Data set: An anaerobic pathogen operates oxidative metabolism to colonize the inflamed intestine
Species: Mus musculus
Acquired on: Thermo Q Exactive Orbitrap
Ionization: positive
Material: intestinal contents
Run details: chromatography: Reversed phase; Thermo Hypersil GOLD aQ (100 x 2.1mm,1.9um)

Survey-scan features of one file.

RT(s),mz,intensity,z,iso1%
319,513.3075,7.6e5,1,27
320,337.1619,1.6e6,1,15
320,245.1610,1.1e6,1,12
321,295.1654,1.4e6,1,19
321,509.7746,7.5e5,2,51
322,319.1514,2.1e6,1,14
323,89.0601,8.6e5,-,-
324,85.0846,1.2e6,1,3
325,315.1663,7.3e5,1,13
326,382.2449,7.3e5,1,18
326,263.1391,4.5e6,1,17
327,85.0846,1.1e6,-,-
328,373.2446,9.5e5,1,18
329,307.6973,2.2e6,2,35
329,614.3873,1.1e6,1,35
329,351.2278,9.8e5,1,22
330,349.1507,1.7e6,1,15
330,85.0846,1.1e6,-,-
330,344.2055,1.2e6,2,29
330,337.1618,7.9e5,1,18
331,301.1507,1.1e6,1,13
333,210.1126,1.3e6,1,10
333,208.0606,1.5e6,1,10
334,351.2188,9.8e5,2,24
334,74.0964,9.7e5,-,-
335,265.1547,2.5e6,1,14
336,74.0964,1.2e6,1,7
336,447.2400,8.1e5,2,54
336,85.0846,1.2e6,1,4
338,285.1082,2.0e6,1,14
339,453.2511,8.9e5,2,48
339,230.0424,5.9e6,-,-
339,302.5032,1.1e6,3,40
339,365.1377,1.0e6,1,16
340,83.0609,7.5e5,1,8
340,536.2933,7.0e6,2,50
340,163.0583,1.5e6,-,-
340,387.1195,8.3e5,1,17
340,241.1182,9.4e5,1,14
340,197.1286,8.5e5,1,13
341,439.2550,1.7e6,1,22
341,190.0499,6.6e6,1,11
341,253.1182,1.9e6,1,14
341,263.1423,1.3e6,1,13
341,295.1288,1.2e6,1,14
341,246.0163,1.2e6,-,-
341,209.0580,7.2e5,-,-
342,118.0862,2.4e6,-,-
342,336.2280,1.0e6,-,-
343,181.0495,1.1e6,-,-
343,236.6783,1.3e6,2,24
343,472.3494,8.5e5,1,25
343,198.0761,1.2e6,-,-
343,378.1295,8.0e5,1,18
344,83.0609,7.9e5,-,-
344,198.0762,1.9e6,-,-
344,203.0316,1.7e6,1,10
344,316.2231,8.9e5,1,17
345,181.0496,3.0e6,1,10
345,130.1592,3.0e6,1,9
345,502.2929,1.0e6,2,46
345,330.1197,2.1e6,1,15
345,365.1569,1.9e6,1,16
345,198.0763,1.8e6,1,11
348,118.0862,1.6e6,-,-
350,247.1079,2.6e6,1,14
351,279.1453,7.7e5,1,15
352,245.1861,7.3e6,1,14
353,353.1708,1.0e6,1,20
354,118.0862,1.6e6,-,-
355,448.2192,2.4e6,1,23
355,118.0862,1.6e6,-,-
357,316.2232,8.5e5,1,17
357,258.0974,8.2e5,1,12
358,74.0964,1.0e6,-,-
359,118.0862,1.6e6,-,-
359,505.2370,8.0e5,1,6
359,467.2503,1.7e6,1,25
361,295.1654,1.4e6,1,15
361,504.7354,1.4e6,1,18
362,215.0818,1.8e6,1,14
362,360.2130,7.3e5,1,19
363,74.0964,1.2e6,-,-
363,398.2400,8.5e5,2,37
365,118.0862,1.6e6,-,-
365,217.0974,1.3e6,1,13
365,383.1814,2.5e6,1,19
366,409.2157,2.0e6,1,20
368,263.1425,1.1e6,1,14
369,85.0846,8.8e5,-,-
370,349.1507,9.7e5,1,17
371,483.2451,9.4e5,1,23
371,252.1231,1.2e6,1,16
373,458.2650,1.0e6,1,29
374,263.1028,1.7e6,1,13
374,302.2075,1.2e6,1,15
375,572.3117,9.5e5,2,62
376,265.1548,3.5e6,1,15
377,393.1518,2.6e6,1,16
377,118.0862,1.7e6,-,-
378,359.2290,1.9e6,1,17
379,118.0862,1.6e6,-,-
379,474.2601,2.6e6,1,27
380,362.2173,7.6e5,1,22
381,671.3597,9.2e5,2,59
381,373.2446,9.1e5,1,15
382,245.1861,2.6e6,1,14
382,74.0964,1.0e6,-,-
383,74.0964,1.8e6,1,4
383,265.1435,7.3e5,1,15
384,263.1028,1.1e6,1,17
384,418.7062,9.8e5,2,49
384,85.0847,8.9e5,-,-
384,511.7633,8.2e5,2,46
386,231.1130,1.3e6,1,16
386,85.0849,8.4e5,-,-
386,253.6580,7.8e5,2,26
388,493.2811,2.1e6,1,30
388,309.6947,9.8e5,2,24
389,244.1545,1.2e6,1,14
389,302.2075,7.4e5,1,16
389,227.1279,3.3e6,1,14
389,324.1112,1.4e6,1,12
390,83.0609,7.5e5,-,-
390,451.2532,8.1e5,2,44
391,239.1391,8.4e5,1,12
391,345.2133,8.0e5,1,16
391,327.1703,1.1e6,1,19
391,288.1918,1.0e6,1,15
391,318.2024,1.2e6,-,-
392,506.3088,1.7e6,1,25
392,253.6580,3.5e6,2,25
392,319.2016,1.3e6,1,19
392,346.1973,9.7e5,1,18
392,332.2180,7.6e5,1,19
392,360.2129,1.7e6,1,18
395,499.3282,2.7e6,1,32
395,266.1752,1.2e6,1,15
396,229.0974,3.6e6,1,15
396,245.1862,4.6e6,1,13
397,118.0862,1.8e6,-,-
397,211.1331,9.9e5,1,12
397,193.1225,8.8e5,1,12
398,515.3192,2.4e6,1,23
399,378.7073,9.6e5,2,34
399,346.1762,1.2e6,1,21
400,252.1595,8.4e5,1,14
400,288.1918,8.2e5,1,13
400,472.2460,8.2e5,2,41
401,302.2074,1.6e6,1,15
401,271.1729,7.6e6,2,33
401,74.0964,1.3e6,-,-
402,248.1143,1.8e6,1,9
402,118.0862,1.7e6,-,-
402,74.0964,1.1e6,-,-
402,83.0609,8.8e5,-,-
403,283.1077,3.2e6,1,17
403,83.0609,7.7e5,-,-
403,365.1741,8.2e6,1,17
403,493.2087,8.1e6,1,20
403,515.1908,6.9e6,1,22
403,387.1559,3.5e6,1,20
403,229.0975,2.8e6,1,9
403,235.1111,2.5e6,1,7
403,269.0898,2.1e6,1,9
403,292.1657,1.9e6,1,13
404,118.0862,1.8e6,-,-
404,492.2025,7.6e5,-,-
405,246.1018,2.8e6,-,-
405,514.1845,7.5e5,-,-
406,225.1122,1.2e6,1,14
406,243.1229,8.3e5,1,12
408,74.0964,1.2e6,-,-
408,234.1490,2.0e6,1,14
408,506.7932,7.3e5,2,48
409,239.1391,1.1e6,1,13
410,269.1748,1.1e6,1,15
410,346.1973,1.0e6,1,19
410,337.1758,1.0e6,1,20
410,74.0964,2.5e6,-,-
412,211.1330,9.5e5,1,12
413,193.1225,1.0e6,1,13
414,328.2118,2.4e6,-,-
415,282.1700,3.0e6,1,17
415,305.1359,2.0e6,1,19
415,247.1329,1.5e6,1,17
415,529.2797,9.8e5,1,34
416,315.1662,4.2e6,1,15
416,231.1129,7.8e5,1,14
416,118.0862,1.7e6,-,-
416,328.2229,9.4e5,1,21
418,118.0862,1.7e6,-,-
419,359.1819,9.4e5,2,32
420,74.0964,9.2e5,-,-
420,501.7770,9.0e5,2,57
421,111.1168,8.8e5,1,8
421,211.1330,8.4e5,1,11
421,246.1701,8.5e5,1,14
422,118.0862,1.8e6,-,-
422,229.6362,8.7e5,2,26
